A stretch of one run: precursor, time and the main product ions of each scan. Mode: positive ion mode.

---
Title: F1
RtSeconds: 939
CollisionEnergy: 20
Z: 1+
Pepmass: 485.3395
productMz: [43.0539,45.0356,103.0896,121.0624,133.0833,152.9098,153.1586,165.0883,233.8712,271.1498,291.2265,304.9592,307.1892,329.4083,349.2091,391.7132,423.3667,429.1064,431.2005]
intensity: [1000,521,63,359,183,63,63,423,63,613,239,63,63,63,63,63,63,246,253]

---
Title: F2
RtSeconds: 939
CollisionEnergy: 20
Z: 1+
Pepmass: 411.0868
productMz: [43.0535,88.9070,116.9470,124.9980,142.9360,152.0495,167.0122,168.9555,177.1263,184.0725,210.2156,252.9551,284.8058,315.7743,331.2238,332.0838,354.1198,382.7318,383.3962,406.2925,411.0897]
intensity: [260,57,234,215,354,146,203,57,240,266,57,57,177,76,114,57,304,57,57,57,1000]

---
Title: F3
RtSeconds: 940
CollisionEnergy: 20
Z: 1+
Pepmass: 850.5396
productMz: [146.9805,184.0718,340.1572,353.0254,509.2351,527.2704,545.8559,577.3830,577.5571,598.4831,599.4986,649.5130,650.5233,666.5992,668.5967,680.4934,721.4653,723.4786,724.4857,747.4876,750.5737,774.5656,780.5392,781.5392,782.5541,782.5762,783.5618,806.5468,810.6451,830.5590,835.6514,848.5176,848.5414,848.5963,849.0094,850.5406]
intensity: [1000,307,93,142,222,169,89,138,151,187,351,138,89,218,89,187,116,511,116,102,89,120,502,276,311,187,267,147,147,156,102,164,173,182,164,747]

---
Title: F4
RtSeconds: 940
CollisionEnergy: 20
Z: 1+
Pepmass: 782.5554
productMz: [43.0540,57.0690,69.0684,86.0949,124.9978,137.1337,146.9794,184.0707,185.0727,187.0100,239.2340,243.1336,263.2394,465.2313,467.2443,478.3190,504.3267,576.4949,577.5105,578.5137,597.4763,598.4861,599.4924,721.4765,722.4717,723.4853,758.5562,780.5392,780.5972,782.5547]
intensity: [36,72,33,26,45,36,307,1000,26,22,74,28,28,20,60,23,20,56,98,59,103,36,74,25,20,27,35,304,20,772]

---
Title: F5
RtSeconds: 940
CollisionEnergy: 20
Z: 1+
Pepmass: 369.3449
productMz: [42.9992,57.0695,69.0675,122.1106,123.1135,124.9970,137.1304,163.8625,184.0691,187.1450,202.8433,214.8739,221.1352,236.2353,244.2123,253.1907,256.1924,311.9595,329.3398,351.2829,369.3477]
intensity: [578,1000,373,108,542,590,470,108,651,506,108,108,373,217,542,289,638,108,108,108,723]

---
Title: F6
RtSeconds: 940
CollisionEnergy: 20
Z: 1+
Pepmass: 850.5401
productMz: [40.9602,146.9794,151.1445,216.1055,226.9481,239.2323,275.9641,332.1178,366.2394,378.1359,403.9771,445.2656,464.0247,467.2869,478.3260,505.3414,506.3448,597.4719,598.4767,599.4875,665.5742,667.4556,700.7582,711.3104,711.6366,722.5325,723.4790,742.3508,780.5416,781.5410,782.5352,783.5612,790.5213,828.0742,848.5173,850.5436]
intensity: [500,228,413,370,511,413,446,293,272,391,293,359,457,478,228,478,272,239,326,370,272,250,239,250,293,337,891,370,478,326,750,522,315,587,554,1000]

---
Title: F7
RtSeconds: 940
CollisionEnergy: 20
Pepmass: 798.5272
productMz: [124.9974,161.1298,162.9509,184.0698,184.1092,194.9981,363.0482,445.2645,497.0372,605.5488,649.5682,650.5744,652.5992,654.6177,655.6646,667.4777,737.4858,742.4624,751.5647,760.5613,785.5894,793.5904,796.5143,796.6087,798.5310]
intensity: [76,38,39,1000,34,56,40,38,40,30,24,24,32,27,25,26,33,27,45,28,24,25,50,32,78]

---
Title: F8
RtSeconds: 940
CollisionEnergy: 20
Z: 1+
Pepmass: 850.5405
productMz: [123.1165,146.9788,184.0685,364.0733,484.2471,577.5145,578.5110,589.4017,597.4773,598.4955,599.4924,653.5845,711.6160,713.6207,721.4738,722.4792,722.5210,723.4834,780.5394,782.5636,783.5461,783.5772,784.1577,790.5920,793.4586,803.0450,805.6157,807.5551,808.5612,825.5604,828.5701,830.4138,848.5287,848.5741,848.6450,850.5413]
intensity: [289,246,296,282,190,162,92,225,190,324,162,366,338,275,120,183,204,211,162,373,77,141,77,310,268,211,127,197,148,218,352,317,352,99,85,1000]

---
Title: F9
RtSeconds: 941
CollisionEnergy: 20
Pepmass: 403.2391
productMz: [43.0031,53.0562,87.1024,110.0114,125.0424,184.0659,184.0730,188.0795,191.0834,203.0016,204.7640,218.0721,254.7782,259.0713,270.0943,275.7599,297.1057,304.8220,324.0050,375.0726,389.8893,392.0056,398.9130,403.2408]
intensity: [44,44,44,44,44,246,182,44,197,222,44,44,44,138,44,44,44,44,44,64,44,44,44,1000]

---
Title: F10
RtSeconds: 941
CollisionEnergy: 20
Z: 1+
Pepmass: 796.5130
productMz: [44.0491,71.0711,124.9981,135.1145,146.9797,184.0700,185.0721,186.0799,516.4033,518.3187,577.5140,578.5082,599.4945,599.5724,600.5432,613.6013,624.5589,624.5943,648.5569,723.4760,724.4818,737.5018,751.5036,756.5316,758.5267,759.5535,760.5609,761.2872,779.5877,780.5363,781.5377,782.5499,784.5622,788.5950,794.5944,796.5140]
intensity: [53,85,51,67,163,1000,93,71,51,48,47,47,99,52,37,73,64,56,48,56,62,44,47,53,71,40,78,40,49,121,56,282,88,49,102,100]

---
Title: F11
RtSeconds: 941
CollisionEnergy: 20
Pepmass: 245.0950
productMz: [44.0149,138.9732,197.1223,223.2316]
intensity: [1000,1000,1000,1000]

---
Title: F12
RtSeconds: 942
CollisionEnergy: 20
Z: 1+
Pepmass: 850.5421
productMz: [43.0547,146.9796,148.9837,184.0726,207.9929,368.1094,455.1869,455.2839,467.2455,490.4575,569.4162,575.4915,577.5069,578.5131,592.3776,597.4812,599.4850,600.4881,602.4387,603.5239,633.3631,665.4865,666.6176,667.5124,722.4614,723.4793,724.4726,746.4462,772.5978,780.5406,781.5402,781.6115,782.5532,783.5642,848.5267,850.5399]
intensity: [225,1000,264,236,143,176,231,181,132,154,209,269,214,176,264,203,231,231,214,209,181,126,275,176,148,396,203,264,137,423,126,275,626,626,242,929]

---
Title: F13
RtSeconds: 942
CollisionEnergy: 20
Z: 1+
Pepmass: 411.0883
productMz: [46.9184,53.0218,56.9726,85.0263,89.0627,115.0864,122.9231,142.9345,164.0278,165.1931,172.0731,174.1886,181.0802,184.0708,188.0046,191.7922,192.0840,251.0884,251.7541,279.8729,280.1522,337.7733,343.2112,372.9312,380.6743,385.0907,411.0883]
intensity: [71,71,71,222,484,341,71,770,365,71,444,71,71,317,198,71,71,452,71,71,444,71,286,71,71,71,1000]

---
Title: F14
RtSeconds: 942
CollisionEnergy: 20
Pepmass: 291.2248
productMz: [96.1135,121.0587,144.9921,146.9632,160.9899,177.1345,195.0403,201.0498,203.9910,247.1644,254.0612,267.9443,277.1293,291.2276]
intensity: [148,148,148,148,820,869,148,148,148,541,148,148,148,1000]

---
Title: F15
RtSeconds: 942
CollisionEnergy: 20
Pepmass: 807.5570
productMz: [58.0635,67.0527,86.0956,123.0865,124.9984,127.1091,133.0965,146.9796,184.0701,185.0765,204.0900,357.2706,465.2264,599.4948,601.5201,603.5323,617.5945,623.4895,624.4895,624.5585,625.5598,626.5245,626.5750,627.5165,627.5766,653.5880,750.5739,773.4982,780.5398,781.5403,805.5378,807.5600]
intensity: [39,38,65,34,36,29,29,391,1000,54,33,27,37,44,39,91,34,33,30,69,56,31,65,28,32,41,34,36,45,43,47,65]

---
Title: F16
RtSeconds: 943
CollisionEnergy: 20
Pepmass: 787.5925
productMz: [124.9977,184.0706,185.0730,785.5793,785.6401,787.5913]
intensity: [22,1000,31,24,21,83]

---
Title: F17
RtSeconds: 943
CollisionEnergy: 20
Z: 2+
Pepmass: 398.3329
productMz: [43.0539,43.7864,45.0338,45.0462,55.0527,56.9632,57.0701,61.0405,72.0862,78.1896,86.0972,89.0571,122.1263,124.9970,133.0840,165.0881,169.0494,179.4321,184.0710,185.0739,185.3368,209.1164,228.1266,246.1467,262.2490,264.2662,279.2838,318.1039,359.2905,400.3047,418.8095,425.6076,440.0205,449.7570,462.6510,487.4230]
intensity: [299,49,146,128,163,208,201,170,160,35,219,139,31,128,156,31,212,31,1000,156,49,142,111,135,177,490,111,295,31,111,31,31,31,31,31,31]

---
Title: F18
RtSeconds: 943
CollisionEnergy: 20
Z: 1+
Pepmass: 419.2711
productMz: [43.0539,68.0205,83.0105,96.8917,106.9874,109.0458,146.8412,155.0628,162.9428,180.1465,187.0740,194.1852,207.0663,231.7775,232.8799,256.7287,264.2672,267.2684,292.0128,391.3400,405.2097,409.1138,419.2703]
intensity: [135,94,76,18,90,18,18,121,57,18,108,18,39,18,65,18,49,53,18,18,18,18,1000]

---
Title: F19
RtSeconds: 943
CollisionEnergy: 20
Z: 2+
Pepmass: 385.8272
productMz: [44.7542,55.9522,61.0396,67.5905,77.1369,81.0816,92.9200,101.8026,116.9303,124.9968,136.0556,140.5600,150.1625,166.5766,182.2156,183.1718,184.0703,200.6511,208.1062,227.1244,234.0298,262.2484,263.6855,264.2669,266.0439,279.8729,338.4120,367.3283,368.3787,376.6037,379.3140,387.9628,389.3681,398.4674,413.0398,415.8844]
intensity: [95,95,495,95,95,474,95,95,95,516,95,95,347,158,95,432,484,95,95,158,95,389,95,1000,95,95,95,368,147,95,95,147,95,95,95,95]

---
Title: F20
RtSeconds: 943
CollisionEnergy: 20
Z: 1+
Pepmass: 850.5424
productMz: [120.9650,128.1032,146.9799,162.9507,169.0839,257.9764,341.2922,362.3005,452.5040,480.3392,565.2106,575.5034,577.5107,578.5126,597.4760,598.4737,599.4903,599.5465,600.4908,601.4897,652.5891,720.4183,721.4600,723.4744,724.4818,725.4961,737.6395,780.5395,781.5396,782.5502,783.5616,783.5900,808.6178,848.5276,848.6093,850.5396]
intensity: [212,356,848,983,525,339,254,322,203,466,297,271,424,313,661,458,483,195,381,246,254,271,424,534,339,517,288,644,500,1000,712,220,271,746,220,652]

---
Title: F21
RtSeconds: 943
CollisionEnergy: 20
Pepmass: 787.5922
productMz: [124.9978,184.0704,185.0724,785.5792,785.6396,787.5922]
intensity: [47,1000,40,21,31,78]

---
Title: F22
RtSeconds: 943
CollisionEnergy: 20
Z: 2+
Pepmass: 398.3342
productMz: [43.0538,45.0323,45.2421,55.0542,56.0570,57.0695,60.0916,67.0388,71.0834,71.0968,83.0833,86.0932,89.0582,124.9968,167.0619,177.1094,184.0711,193.0149,249.2534,262.2466,264.2659,265.3777,364.3945,379.2402,382.4014,390.2774,400.3772,402.7539,512.2717,533.3444,540.4642,571.8898,576.4317,587.3736,594.0739,594.7407]
intensity: [257,406,96,281,149,1000,205,249,225,229,153,233,185,237,80,116,522,112,92,663,510,56,116,120,44,116,100,68,36,36,36,36,36,36,36,36]

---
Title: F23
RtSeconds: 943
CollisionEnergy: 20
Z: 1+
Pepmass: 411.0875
productMz: [40.9686,44.0565,57.0697,59.0289,61.0382,67.0503,97.0621,98.8540,111.8472,117.0663,142.9351,155.0126,162.9584,178.8662,193.2009,197.0826,266.2675,268.1523,293.1477,315.1043,320.0057,378.8061,405.4945,411.0861]
intensity: [555,376,317,544,693,535,535,89,89,465,495,525,89,89,89,89,327,406,446,89,89,89,89,1000]

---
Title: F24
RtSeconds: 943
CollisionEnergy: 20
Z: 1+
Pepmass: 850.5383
productMz: [57.0689,146.9793,147.9803,184.0698,412.0812,423.1079,441.2345,442.2325,443.2510,467.2392,575.4973,577.5107,578.5175,597.4711,598.4871,599.5417,600.4944,635.4852,646.5693,668.6470,687.6240,721.4725,723.4863,724.4821,780.5384,781.5475,781.6027,782.5588,783.5592,810.5896,827.0745,827.5762,841.5152,842.5216,848.5332,850.5336]
intensity: [308,587,244,343,320,285,227,267,192,221,134,267,180,488,145,116,302,244,186,157,157,169,221,186,494,116,169,1000,285,163,134,256,128,169,349,128]

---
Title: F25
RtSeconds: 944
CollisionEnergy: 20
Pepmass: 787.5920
productMz: [124.9976,184.0702,185.0741,785.5808,787.5910]
intensity: [44,1000,39,37,140]

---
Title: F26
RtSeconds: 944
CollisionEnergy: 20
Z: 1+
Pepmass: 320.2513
productMz: [120.1028,127.8721,141.0374,161.0739,228.8984,233.0499,237.8103,262.0856,269.7689,276.0836,304.8906,320.2508]
intensity: [146,35,35,35,35,35,35,146,35,35,35,1000]

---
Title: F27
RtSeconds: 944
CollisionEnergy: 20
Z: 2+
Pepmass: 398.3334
productMz: [43.0540,45.0339,55.0534,57.0685,60.0864,61.0384,71.0835,85.1145,92.0551,95.0688,107.7074,124.9988,125.0134,133.0852,162.9448,166.0569,184.0707,185.0785,217.1922,262.2458,264.2653,265.2472,271.1490,280.0205,291.2322,318.1047,342.0216,349.2277,362.2526,370.5312,382.1232,400.2767,401.2198,401.2802,419.2501,596.5661]
intensity: [461,390,272,499,192,155,124,139,146,99,28,146,46,146,81,164,1000,90,46,105,121,81,124,136,77,81,59,102,149,28,28,74,90,53,87,74]

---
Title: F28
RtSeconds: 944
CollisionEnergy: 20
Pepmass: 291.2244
productMz: [114.9671,211.8229,218.0164,228.0942,279.7887,291.2259]
intensity: [391,391,391,957,391,1000]

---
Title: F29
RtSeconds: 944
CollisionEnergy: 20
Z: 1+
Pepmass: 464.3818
productMz: [84.0319,84.8639,138.1831,148.8479,154.1581,184.0703,190.9988,197.0187,208.0041,264.2646,298.0600,310.3037,339.2572,352.4356,355.7540,413.2862,424.7974,436.2963,439.2626,461.4618,462.1539,464.3818]
intensity: [13,13,13,13,13,85,62,45,37,58,13,55,53,13,13,92,82,56,14,13,37,1000]

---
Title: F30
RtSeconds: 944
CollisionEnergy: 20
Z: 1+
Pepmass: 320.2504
productMz: [41.0371,102.0422,117.9386,121.8346,181.0802,181.0928,270.0117,273.2157,279.9360,284.1434,285.0927,314.7612,320.2515]
intensity: [162,32,32,32,32,32,32,180,32,32,32,32,1000]

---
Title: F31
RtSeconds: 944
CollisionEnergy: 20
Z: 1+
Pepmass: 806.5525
productMz: [86.1007,137.1655,146.9794,147.1134,184.0697,203.1749,226.9450,265.9570,267.2686,374.1546,415.2210,447.2209,479.3297,485.8238,511.5031,599.4917,603.5352,621.4762,622.4822,624.5023,625.5090,625.5646,626.5729,648.4895,652.5643,652.5893,749.5020,750.5540,760.0735,780.5453,781.5510,782.5504,783.5596,804.5438,804.5794,806.5539]
intensity: [113,61,709,111,1000,88,56,65,86,57,69,82,69,84,71,121,56,119,84,73,205,88,149,102,61,79,77,100,63,94,69,188,86,285,63,462]

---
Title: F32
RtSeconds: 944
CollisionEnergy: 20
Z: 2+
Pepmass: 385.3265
productMz: [40.8779,42.4053,43.5579,43.5843,45.0353,48.0774,54.0404,57.0674,60.0802,62.1731,63.7470,70.4843,122.3773,124.9998,165.1646,167.3881,184.0687,185.0757,219.0573,236.2305,262.2533,264.2646,265.2647,283.2585,297.3875,301.9529,308.5240,319.5054,338.5999,368.3860,380.3088,402.7646,430.1657,430.2999,432.6468,437.0484]
intensity: [68,68,83,68,323,68,293,248,384,68,68,68,128,451,203,75,1000,158,68,173,406,256,180,188,68,68,68,68,68,496,241,68,68,143,68,68]

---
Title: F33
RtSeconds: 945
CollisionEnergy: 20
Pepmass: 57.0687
productMz: [41.9623,43.3191,53.0310]
intensity: [1000,1000,1000]

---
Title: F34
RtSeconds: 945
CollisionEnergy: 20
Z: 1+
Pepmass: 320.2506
productMz: [47.9729,72.0526,109.0750,176.8017,178.7863,184.1684,203.1249,238.1207,295.7067,298.9127,303.2294,304.2299,320.2513]
intensity: [20,20,79,20,20,20,120,20,20,20,79,115,1000]

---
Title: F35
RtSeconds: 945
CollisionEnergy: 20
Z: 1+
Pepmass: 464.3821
productMz: [42.0397,52.9898,57.0697,71.0343,140.8714,201.7926,207.0103,224.1531,263.8744,277.9567,331.2369,367.1025,386.0598,425.2871,447.4167,454.9955,461.4247,464.3832]
intensity: [20,20,122,20,20,20,46,52,20,20,100,74,20,87,20,131,20,1000]

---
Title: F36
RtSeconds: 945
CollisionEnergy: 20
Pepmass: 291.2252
productMz: [118.0991,121.1016,136.8285,178.1271,219.1157,237.7667,255.9234,261.7290,291.2226]
intensity: [208,854,188,188,1000,188,188,188,958]

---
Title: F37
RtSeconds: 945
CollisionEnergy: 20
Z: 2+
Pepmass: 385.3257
productMz: [43.0526,47.9315,55.0536,60.0788,65.0537,69.5872,71.0859,73.0271,118.2529,123.9919,124.1827,124.9966,135.7825,148.4646,159.1171,168.7390,170.3599,171.7412,184.0695,185.2674,206.3504,229.3504,234.4099,236.2495,250.0637,264.2641,265.2664,270.5956,272.9608,280.9045,304.1747,321.3370,322.9082,324.4068,430.2999,586.5797]
intensity: [215,50,536,99,50,50,309,337,50,50,50,619,50,50,221,50,50,50,1000,77,50,50,50,55,50,580,171,50,232,72,199,50,50,50,193,55]

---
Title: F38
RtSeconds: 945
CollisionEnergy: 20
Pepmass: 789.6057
productMz: [124.9978,184.0705,185.0731,186.0751,604.5268,605.5402,606.5411,787.5895,787.6609,789.6041]
intensity: [26,1000,101,29,24,29,30,185,89,47]

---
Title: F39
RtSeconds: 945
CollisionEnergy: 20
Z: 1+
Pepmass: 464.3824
productMz: [58.0719,82.0623,83.0737,98.0349,121.8902,127.0011,136.0500,177.1113,187.0012,189.0205,225.8789,236.0567,304.8933,343.0190,364.8351,367.7694,380.6958,383.7409,387.0747,403.2285,403.2984,408.6848,421.3283,425.8573,434.8275,451.0211,461.1107,464.3823]
intensity: [31,39,10,49,10,39,10,64,10,35,10,31,10,10,10,16,11,10,80,10,67,10,29,59,35,10,34,1000]

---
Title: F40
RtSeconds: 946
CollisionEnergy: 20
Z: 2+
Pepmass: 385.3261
productMz: [43.0175,46.8366,49.8103,58.1327,60.0438,61.6957,64.9469,68.5969,76.4208,87.3343,115.7940,128.2634,141.8936,161.9967,166.0612,184.0714,202.7538,222.9265,236.2402,237.2405,243.3539,263.2542,264.2680,298.6627,311.3768,312.2427,319.1235,337.6924,340.3488,351.3061,366.3654,387.1631,387.3427,388.6582,410.9980,414.1937]
intensity: [214,43,43,43,300,43,171,43,43,43,109,43,43,43,205,1000,43,43,233,176,43,209,152,43,43,43,43,43,176,190,143,162,286,43,43,43]

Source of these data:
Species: Homo sapiens
Acquired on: Bruker TIMS tof MS
Material: urine
Extract: untreated raw urine
Sample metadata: chromatography: Reversed phase; Bruker Intensity Solo 1.8 C18-2 (2.1 × 100 mm 1.8 μm 90 Å); sample source: Urine; factor: Metabolite peak Area
Study: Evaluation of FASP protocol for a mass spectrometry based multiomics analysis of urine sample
